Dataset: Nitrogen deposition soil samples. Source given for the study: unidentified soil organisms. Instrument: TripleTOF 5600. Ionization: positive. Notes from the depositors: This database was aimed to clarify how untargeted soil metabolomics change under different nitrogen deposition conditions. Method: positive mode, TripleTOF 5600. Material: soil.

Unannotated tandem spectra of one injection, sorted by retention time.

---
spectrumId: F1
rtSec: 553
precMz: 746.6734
mzs: [355.2985, 384.3243, 401.3516, 665.5929, 683.6005, 701.6127, 723.5963, 746.6712]
intensities: [5, 35, 32, 100, 17, 55, 54, 9]

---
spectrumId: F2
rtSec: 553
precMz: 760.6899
mzs: [355.2981, 384.3255, 401.3522, 665.5938, 666.6000, 683.5930, 683.6456, 701.6085, 702.6072, 760.6931]
intensities: [5, 36, 31, 100, 2, 13, 2, 58, 3, 8]

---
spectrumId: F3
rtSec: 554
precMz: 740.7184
mzs: [364.3568, 381.3822, 441.3903, 645.6245, 663.6385, 681.6436]
intensities: [7, 25, 3, 100, 26, 82]

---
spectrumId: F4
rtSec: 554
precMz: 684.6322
mzs: [100.1130, 101.1144, 117.1389, 355.3042, 356.2988, 364.3597, 365.3640, 366.3645, 367.3658, 381.3828, 382.3815, 383.3860, 384.3302, 384.3965, 385.3253, 401.3473, 402.3576, 627.6315, 645.6292, 646.6322, 646.6700, 647.6563, 648.5918, 648.6428, 663.6354, 664.6546, 666.6062, 666.6584, 681.6302, 681.6583]
intensities: [13, 2, 4, 4, 2, 40, 3, 6, 3, 100, 18, 14, 13, 8, 17, 5, 14, 3, 69, 9, 4, 4, 3, 94, 4, 3, 62, 13, 2, 5]

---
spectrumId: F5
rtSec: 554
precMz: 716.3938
mzs: [119.0867, 122.0967, 129.0540, 133.0630, 171.1162, 253.1215, 269.1295, 285.1727, 289.2155, 365.3548, 381.3793, 382.3914, 383.3844, 383.4044, 384.3743, 399.3236, 401.3582, 431.2323, 497.1927, 563.2709, 563.2991, 565.2952, 637.5030, 648.6257, 663.5927, 666.4232, 680.6180, 681.4344, 681.5981, 698.4519, 698.5844, 699.3402, 699.3849, 699.5573, 699.6066, 716.3879]
intensities: [77, 6, 6, 6, 5, 10, 6, 15, 9, 10, 23, 8, 8, 5, 15, 18, 33, 19, 6, 15, 11, 47, 6, 29, 56, 17, 13, 10, 60, 10, 7, 7, 100, 10, 22, 7]

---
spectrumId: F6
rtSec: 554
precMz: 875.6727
mzs: [195.0338, 344.1676, 364.3499, 381.3792, 645.5774, 645.6266, 645.6958, 663.6176, 663.6443, 681.6530, 681.6804, 712.4598, 726.6154, 726.6371, 858.5110, 875.6763]
intensities: [11, 3, 4, 29, 4, 100, 4, 3, 31, 75, 7, 6, 24, 6, 18, 32]

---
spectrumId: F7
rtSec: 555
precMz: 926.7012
mzs: [363.3063, 409.2991, 458.3540, 472.3387, 724.5984, 926.7045]
intensities: [5, 4, 3, 12, 92, 100]

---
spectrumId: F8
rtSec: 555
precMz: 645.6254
mzs: [69.0699, 100.1120, 117.1403, 220.1222, 364.3568, 381.3802, 593.4691, 609.4932, 610.5161, 627.4592, 645.6204]
intensities: [1, 6, 3, 1, 11, 46, 1, 2, 1, 1, 100]

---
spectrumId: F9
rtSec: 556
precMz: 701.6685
mzs: [105.0703, 117.0700, 131.0855, 145.1011, 355.2980, 367.2990, 384.3238, 385.3287, 401.3500, 665.5919, 666.6034, 683.6035]
intensities: [5, 4, 5, 3, 15, 7, 65, 2, 63, 100, 9, 27]

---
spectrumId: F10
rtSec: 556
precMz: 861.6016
mzs: [118.1215, 153.1278, 169.1337, 171.1358, 212.1662, 240.1577, 258.1715, 321.2488, 339.2607, 381.3797, 428.2979, 491.3857, 509.3781, 545.4165, 598.4277, 599.4348, 645.6398, 679.5259, 697.5328, 715.5399, 716.5430, 726.5734, 726.6238, 744.4932, 843.5860, 844.6337, 861.6069]
intensities: [3, 4, 3, 3, 4, 22, 2, 4, 3, 2, 2, 3, 3, 2, 54, 3, 7, 55, 14, 100, 2, 3, 4, 3, 2, 3, 35]

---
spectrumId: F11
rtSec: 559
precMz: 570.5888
mzs: [149.0274, 284.2963, 285.2964, 286.3018, 287.3017]
intensities: [4, 23, 60, 100, 38]

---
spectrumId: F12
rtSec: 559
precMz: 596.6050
mzs: [81.0703, 97.1022, 98.1047, 109.1027, 149.1328, 276.2731, 277.2775, 284.2947, 285.2967, 286.3004, 287.3012, 293.2832, 294.2833, 295.2858, 296.2934, 310.3075, 311.3139, 312.3161, 313.3196]
intensities: [2, 2, 2, 3, 2, 4, 4, 33, 74, 100, 29, 4, 8, 7, 3, 11, 42, 46, 24]

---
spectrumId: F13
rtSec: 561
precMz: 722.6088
mzs: [135.1161, 257.1904, 284.2923, 310.3080, 332.2931, 375.3023, 378.2817, 393.3177, 395.3261, 395.3932, 411.3306, 412.3352, 413.2609, 413.3312, 413.3462, 414.2639, 439.3193, 439.3422, 669.5795, 687.5952, 722.5992]
intensities: [3, 3, 100, 6, 22, 19, 3, 34, 14, 8, 4, 3, 72, 6, 12, 12, 7, 3, 3, 9, 12]

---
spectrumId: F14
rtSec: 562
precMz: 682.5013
mzs: [100.1119, 310.3099, 364.3569, 365.3598, 381.3825, 382.3870, 628.6229, 645.6207, 646.6302, 664.6378]
intensities: [4, 5, 4, 5, 14, 24, 2, 2, 100, 29]

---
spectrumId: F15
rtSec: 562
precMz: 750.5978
mzs: [149.1321, 175.1504, 177.1681, 275.2690, 276.2771, 284.2932, 285.1969, 293.2791, 294.2863, 295.2788, 310.3100, 311.3155, 312.3104, 361.2849, 375.3087, 376.3109, 393.3121, 394.3217, 395.3207, 407.2929, 421.3057, 422.3204, 423.3239, 423.3634, 423.4157, 439.3318, 440.3218, 440.3393, 441.2964, 441.3205, 441.3683, 441.3979, 449.2988, 467.3140, 715.5178, 732.5907]
intensities: [12, 10, 20, 21, 13, 30, 12, 18, 21, 9, 100, 80, 20, 13, 10, 12, 28, 45, 48, 21, 19, 16, 20, 29, 34, 13, 21, 10, 21, 20, 54, 15, 29, 42, 17, 16]

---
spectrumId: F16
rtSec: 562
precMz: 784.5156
mzs: [107.0495, 111.0836, 123.1169, 145.0615, 147.0848, 149.1358, 163.0709, 163.0778, 267.0956, 275.2748, 276.2719, 289.1188, 293.2798, 310.3083, 310.3194, 357.2765, 439.1888, 457.2019, 457.3640, 475.2547, 475.3594, 749.5768, 749.6116, 766.5807]
intensities: [10, 8, 6, 4, 7, 7, 14, 5, 5, 21, 12, 6, 17, 100, 18, 23, 15, 18, 20, 8, 8, 10, 25, 41]

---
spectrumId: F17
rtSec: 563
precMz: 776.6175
mzs: [119.0818, 175.1476, 177.1619, 187.1538, 189.1656, 215.1387, 225.1637, 231.1416, 245.1458, 275.1609, 275.2698, 284.2978, 285.1857, 293.2880, 305.2277, 310.3091, 361.2866, 363.3051, 389.2819, 407.2934, 411.2453, 411.3531, 421.3110, 423.3287, 431.3724, 431.4332, 449.3032, 449.4164, 466.3480, 467.3154, 467.4231, 475.3779, 758.4954, 758.5782, 759.5130, 776.6129]
intensities: [3, 5, 5, 4, 4, 7, 3, 4, 3, 5, 2, 4, 18, 3, 5, 25, 22, 5, 2, 18, 3, 2, 29, 23, 5, 3, 21, 17, 2, 100, 10, 2, 4, 6, 3, 7]

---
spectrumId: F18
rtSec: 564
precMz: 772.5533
mzs: [133.0996, 139.1100, 167.1110, 169.1273, 195.1364, 277.1792, 310.3112, 384.3366, 399.2531, 401.3382, 427.3633, 462.2960, 462.3168, 463.2926, 463.3174, 463.3295, 463.3741, 463.3966, 481.3041, 481.3207, 605.4159, 619.4339, 623.4286, 637.4367, 637.4669, 655.4501, 687.4648, 687.4997, 705.4893, 719.5186, 736.5620, 736.6146, 737.5063, 737.5686, 754.5558, 754.5800]
intensities: [2, 4, 3, 3, 5, 3, 4, 6, 10, 3, 3, 3, 5, 3, 4, 5, 9, 8, 3, 6, 4, 3, 28, 7, 3, 100, 11, 10, 49, 6, 4, 4, 11, 3, 3, 4]

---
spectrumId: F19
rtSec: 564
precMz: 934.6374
mzs: [415.1726, 471.2374, 527.2970, 563.2285, 581.2365, 583.3525, 583.3792, 619.2857, 625.4279, 637.2961, 639.4005, 639.4229, 639.4443, 675.3429, 693.3160, 693.3508, 731.4128, 749.4182, 787.4486, 787.4791, 805.4468, 805.4819, 805.5206, 805.5450, 843.5370, 843.5741, 861.5453, 899.6024, 899.6862, 917.5837, 934.6378]
intensities: [21, 23, 42, 15, 31, 3, 3, 17, 3, 27, 3, 5, 3, 29, 5, 47, 32, 64, 2, 5, 2, 12, 1, 1, 4, 1, 10, 4, 3, 3, 100]

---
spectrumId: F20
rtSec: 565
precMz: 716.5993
mzs: [177.1648, 187.1451, 201.1635, 280.2673, 361.2869, 363.3085, 381.3780, 382.3827, 382.4076, 389.2768, 393.3394, 399.3460, 401.3542, 402.3612, 407.2932, 407.3464, 408.2943, 646.6175, 646.6454, 663.5683, 663.5933, 680.6101, 681.5858, 681.6063, 698.6160, 699.6044]
intensities: [5, 5, 3, 2, 20, 4, 7, 6, 2, 6, 3, 2, 7, 3, 100, 3, 3, 7, 3, 7, 5, 15, 2, 6, 3, 3]

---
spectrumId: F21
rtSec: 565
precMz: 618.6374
mzs: [69.0720, 81.0714, 83.0868, 95.0865, 97.1018, 109.1007, 111.1168, 121.1021, 135.1165, 149.1325, 163.1476, 177.1642, 254.2463, 275.2722, 293.2829, 310.3085]
intensities: [2, 2, 4, 3, 4, 2, 3, 2, 4, 4, 2, 2, 2, 18, 23, 100]

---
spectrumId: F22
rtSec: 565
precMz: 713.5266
mzs: [89.0620, 163.0769, 332.2840, 386.3609, 574.4149, 574.4390, 600.3909, 677.6235, 678.5227, 687.4963, 695.5376, 695.6046, 695.6549, 713.5201]
intensities: [1, 2, 3, 3, 16, 2, 2, 7, 9, 4, 9, 9, 18, 100]

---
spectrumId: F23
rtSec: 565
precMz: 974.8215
mzs: [86.0979, 199.1737, 245.1854, 358.2739, 384.3341, 401.3597, 421.3393, 427.2847, 439.3520, 552.4337, 637.5055, 637.5403, 647.4879, 647.5256, 665.4612, 665.5167, 974.8337]
intensities: [5, 3, 27, 7, 4, 3, 8, 5, 4, 23, 4, 2, 3, 2, 4, 100, 5]

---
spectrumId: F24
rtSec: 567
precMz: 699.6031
mzs: [105.0688, 109.0994, 117.0721, 145.1015, 149.0224, 175.1478, 227.1734, 279.1637, 310.3048, 355.3055, 365.2773, 367.3087, 382.3129, 384.3218, 384.3571, 389.3693, 390.3527, 399.3343, 400.3201, 400.3392, 401.3520, 401.3831, 417.3414, 662.5355, 663.5776, 664.4892, 664.5620, 665.5273, 681.4905, 681.5569, 681.5862, 681.6090, 691.0720, 699.5956]
intensities: [6, 3, 4, 2, 10, 3, 3, 5, 3, 9, 3, 6, 30, 26, 3, 4, 4, 29, 5, 4, 17, 3, 8, 6, 100, 2, 2, 2, 4, 30, 49, 18, 9, 60]

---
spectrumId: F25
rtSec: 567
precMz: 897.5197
mzs: [207.0975, 207.1330, 225.1440, 263.1601, 338.1238, 370.1479, 447.3069, 465.3185, 475.3318, 493.3570, 532.3021, 588.3416, 588.3929, 616.4244, 637.4574, 655.4614, 663.4792, 681.4784, 699.4730, 699.5029, 808.4473, 826.4388, 826.4843, 844.4648, 844.5908, 861.6558, 862.4659, 862.5786, 863.4666, 897.5156]
intensities: [5, 4, 7, 2, 4, 6, 2, 6, 2, 5, 3, 2, 2, 3, 2, 3, 7, 18, 6, 2, 3, 3, 2, 17, 6, 3, 100, 2, 2, 61]

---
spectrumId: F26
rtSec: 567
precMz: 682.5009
mzs: [86.0971, 100.1127, 245.1861, 310.3080, 364.3575, 365.3589, 381.3830, 382.3867, 393.3483, 421.3386, 552.4334, 637.5253, 646.6292, 664.6370, 665.5182]
intensities: [4, 4, 8, 3, 5, 7, 14, 23, 4, 6, 6, 2, 100, 22, 18]

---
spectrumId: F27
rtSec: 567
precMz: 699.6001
mzs: [105.0764, 117.0719, 117.1342, 149.0246, 173.1386, 325.2385, 337.2870, 355.3059, 364.3617, 365.3629, 381.3817, 382.2972, 382.3175, 382.3872, 384.3114, 384.3307, 390.2294, 393.3326, 399.3162, 399.3364, 399.3473, 400.3289, 401.3570, 417.3563, 646.6111, 646.6288, 646.6548, 646.6801, 663.5550, 663.5823, 663.6226, 681.5361, 681.5811, 681.6609, 682.6625, 699.6051]
intensities: [3, 13, 3, 11, 6, 6, 6, 6, 3, 22, 68, 8, 17, 66, 10, 27, 7, 15, 3, 16, 3, 15, 6, 9, 13, 44, 12, 4, 52, 48, 4, 11, 100, 11, 18, 35]

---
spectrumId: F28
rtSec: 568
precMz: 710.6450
mzs: [86.0971, 100.1117, 135.1182, 203.1734, 245.1887, 310.3154, 358.2700, 364.3567, 365.3543, 381.3873, 382.3839, 383.3464, 401.3417, 402.3395, 409.4135, 410.4210, 521.3795, 534.4218, 647.6464, 665.5140, 674.5567, 674.5901, 674.6628, 675.4582, 675.5292, 692.5911, 692.6504, 692.7210, 693.5205, 693.5412, 710.6367]
intensities: [3, 3, 2, 2, 8, 5, 4, 5, 3, 5, 3, 4, 100, 4, 7, 8, 4, 2, 7, 7, 3, 9, 46, 3, 3, 9, 7, 4, 3, 3, 6]

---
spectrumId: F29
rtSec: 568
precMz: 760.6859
mzs: [173.1333, 355.2950, 384.3286, 401.3501, 433.3972, 665.5969, 674.6545, 683.6092, 701.5761, 701.6217, 702.6186, 707.4829, 707.5693, 725.5357, 760.6790]
intensities: [2, 3, 27, 34, 3, 100, 3, 21, 2, 52, 5, 5, 5, 7, 14]

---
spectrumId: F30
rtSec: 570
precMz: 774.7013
mzs: [74.0982, 105.0729, 117.0694, 131.0881, 207.1400, 310.3189, 355.3056, 384.3253, 390.2317, 401.3486, 405.2941, 412.3532, 412.3799, 421.3422, 429.3573, 429.3813, 447.3704, 447.3990, 465.3574, 465.4077, 665.5729, 665.5980, 693.6296, 701.5920, 703.5403, 711.5856, 711.6516, 721.5236, 721.5516, 721.5898, 729.6561, 739.5051, 739.5511, 739.5906, 756.5706, 774.6997]
intensities: [7, 5, 3, 3, 3, 7, 4, 38, 7, 22, 4, 26, 8, 4, 3, 22, 6, 6, 6, 4, 4, 27, 100, 3, 6, 4, 16, 4, 6, 4, 31, 6, 11, 17, 6, 29]
